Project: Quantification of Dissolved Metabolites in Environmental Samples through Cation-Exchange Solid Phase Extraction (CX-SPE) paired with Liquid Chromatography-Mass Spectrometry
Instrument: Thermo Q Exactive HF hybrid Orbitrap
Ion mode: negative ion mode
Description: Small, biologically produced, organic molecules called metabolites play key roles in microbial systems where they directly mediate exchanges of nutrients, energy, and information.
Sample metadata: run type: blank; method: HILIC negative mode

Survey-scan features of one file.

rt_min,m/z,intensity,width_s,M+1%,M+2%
0.09,76.987,2.1e7,6,-,-
0.11,210.059,1.8e7,4,10,-
0.11,73.016,4.4e6,4,-,-
0.11,226.054,2.6e6,4,11,4
0.11,141.001,2.2e6,4,6,-
0.11,182.028,1.6e6,4,-,-
0.11,184.007,1.4e6,4,8,-
0.11,65.997,1.3e6,3,-,-
0.11,74.024,1.2e6,4,-,-
0.11,228.070,7.0e5,4,16,-
0.11,69.008,4.7e5,5,-,-
0.11,208.044,3.4e5,4,-,-
0.12,215.074,5.8e5,28,9,-
0.14,61.987,1.1e7,5,-,-
0.14,85.998,7.6e6,3,-,-
0.14,88.039,2.1e6,5,-,-
0.14,66.009,9.4e5,4,-,-
0.15,116.928,8.3e6,6,-,-
0.15,96.959,1.7e6,7,-,-
0.15,80.964,1.5e6,9,-,-
0.15,117.928,9.0e5,8,-,-
0.15,95.979,4.2e5,5,-,-
0.15,158.008,3.4e5,120,-,-
0.15,98.024,3.2e5,55,-,-
0.20,156.012,8.2e6,231,-,-
0.25,100.985,3.3e5,385,-,-
0.30,132.056,1.1e6,8,-,-
0.30,120.056,8.2e5,7,7,-
0.30,145.051,7.2e5,7,-,-
0.30,121.051,6.5e5,7,-,-
0.30,130.040,5.8e5,7,7,-
0.30,133.051,4.9e5,13,-,-
0.30,131.035,4.5e5,7,-,-
0.30,163.062,4.3e5,7,-,-
0.30,148.051,4.3e5,28,-,-
0.30,122.035,3.9e5,7,-,-
0.30,118.040,3.8e5,31,-,-
0.30,159.067,3.7e5,7,-,-
0.30,90.009,3.6e5,8,-,-
0.30,157.051,3.5e5,8,-,-
